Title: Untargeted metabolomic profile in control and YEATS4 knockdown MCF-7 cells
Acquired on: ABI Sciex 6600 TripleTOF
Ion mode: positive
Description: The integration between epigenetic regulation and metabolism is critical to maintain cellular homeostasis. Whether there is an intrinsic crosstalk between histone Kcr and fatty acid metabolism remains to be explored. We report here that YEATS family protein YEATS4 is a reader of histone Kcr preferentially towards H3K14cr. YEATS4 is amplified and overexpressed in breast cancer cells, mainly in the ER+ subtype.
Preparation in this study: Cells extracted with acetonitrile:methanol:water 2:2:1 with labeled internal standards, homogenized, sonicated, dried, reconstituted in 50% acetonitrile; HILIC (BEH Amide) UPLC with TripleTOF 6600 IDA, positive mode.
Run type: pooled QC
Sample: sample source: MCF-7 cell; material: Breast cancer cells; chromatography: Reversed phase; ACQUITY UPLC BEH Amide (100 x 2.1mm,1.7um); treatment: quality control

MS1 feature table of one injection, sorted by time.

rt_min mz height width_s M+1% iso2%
0.36 250.998 3.8e4 3 - -
0.44 136.079 4.2e4 6 - -
0.53 338.356 5.6e5 2 - -
0.54 377.279 1.6e6 3 - -
0.54 394.306 1.5e6 3 10 1
0.54 751.542 1.2e5 3 - -
0.54 310.322 2.9e4 2 - -
0.54 431.283 1.9e4 2 - -
0.55 401.355 3.4e4 3 31 -
0.55 284.305 2.9e4 2 - -
0.55 280.274 2.7e4 2 - -
0.55 283.292 2.7e4 2 - -
0.55 520.527 2.5e4 2 13 -
0.55 518.511 1.8e4 2 42 -
0.56 477.363 3.9e4 3 25 9
0.57 355.078 9.7e4 3 - -
0.58 415.229 1.8e6 3 29 4
0.58 432.257 2.7e5 3 22 -
0.58 119.089 9.1e4 3 - -
0.58 281.149 3.9e4 3 - -
0.58 550.290 3.4e4 3 - -
0.58 272.269 2.0e4 3 - -
0.58 295.129 1.9e4 3 - -
0.58 135.084 1.8e4 3 - -
0.58 460.287 1.7e4 3 - -
0.59 387.197 1.7e5 3 24 -
0.59 228.205 7.2e4 3 17 -
0.59 889.539 4.1e4 3 60 28
0.59 404.221 2.8e4 3 - -
0.61 867.555 9.2e4 3 53 34
0.61 884.582 7.1e4 3 60 28
0.61 146.122 4.0e4 2 - -
0.61 849.543 2.6e4 5 52 -
0.61 171.154 1.9e4 3 - -
0.61 86.099 1.9e4 3 - -
0.62 365.319 4.3e4 4 26 -
0.62 389.320 3.5e4 5 - -
0.62 164.079 2.8e4 2 - -
0.63 385.290 1.2e6 4 27 -
0.63 838.595 1.5e5 3 41 18
0.63 821.569 1.3e5 3 48 17
0.63 387.303 1.3e5 3 26 -
0.63 843.549 3.8e4 3 47 -
0.63 878.590 1.9e4 3 50 22
0.63 819.550 1.6e4 4 48 -
0.64 339.304 1.4e6 3 19 2
0.64 363.302 7.0e4 4 25 -
0.64 361.287 6.4e4 4 26 -
0.64 803.558 5.5e4 4 48 20
0.64 793.534 2.2e4 3 46 -
0.64 415.336 2.1e4 3 31 -
0.64 359.271 1.9e4 3 24 -
0.64 795.549 1.9e4 3 45 -
0.64 810.562 1.7e4 3 46 -
0.65 311.271 4.6e5 3 18 -
0.65 337.288 1.4e5 3 22 -
0.65 313.285 9.7e4 3 23 3
0.65 325.287 4.6e4 3 22 -
0.65 785.543 2.1e4 3 54 24
0.65 335.270 1.8e4 3 32 -
0.66 316.334 1.1e5 3 20 -
0.66 80.052 9.6e4 2 - -
0.66 285.252 4.1e4 3 - -
0.66 764.576 1.8e4 3 - -
0.67 300.301 4.3e4 2 20 -
0.67 558.457 1.6e4 2 - -
0.68 288.301 8.8e5 3 14 1
0.68 74.062 2.5e4 3 - -
0.69 136.066 3.7e4 4 6 -
0.69 199.150 3.3e4 3 - -
0.69 130.069 2.2e4 4 15 -
0.72 355.078 7.9e4 2 16 -
0.72 625.546 7.2e4 3 40 30
0.72 649.547 5.7e4 3 41 -
0.72 623.530 4.5e4 3 38 -
0.72 651.561 3.6e4 3 36 18
0.73 575.529 4.7e5 3 36 -
0.73 603.561 4.3e5 3 37 13
0.73 601.544 6.6e4 3 36 -
0.73 599.528 5.4e4 3 41 -
0.73 589.543 2.9e4 3 43 -
0.73 597.512 2.2e4 3 43 -
0.74 577.543 7.9e5 2 36 7
0.74 549.511 2.6e5 3 33 15
0.74 547.495 9.8e4 3 36 -
0.74 521.477 7.5e4 3 34 -
0.74 573.511 2.8e4 3 38 -
0.74 764.576 2.5e4 2 - -
0.74 563.526 2.4e4 2 42 -
0.74 372.306 2.0e4 3 - -
0.74 771.548 1.8e4 2 42 -
0.78 780.586 3.7e5 4 44 -
0.78 318.314 2.4e4 2 - -
0.79 786.635 8.5e5 3 45 11
0.79 784.619 4.9e5 3 42 -
0.79 678.535 4.0e5 7 38 -
0.79 754.569 1.9e5 4 48 -
0.79 778.571 6.1e4 3 50 -
0.79 752.551 6.1e4 5 47 -
0.79 740.550 3.7e4 3 44 -
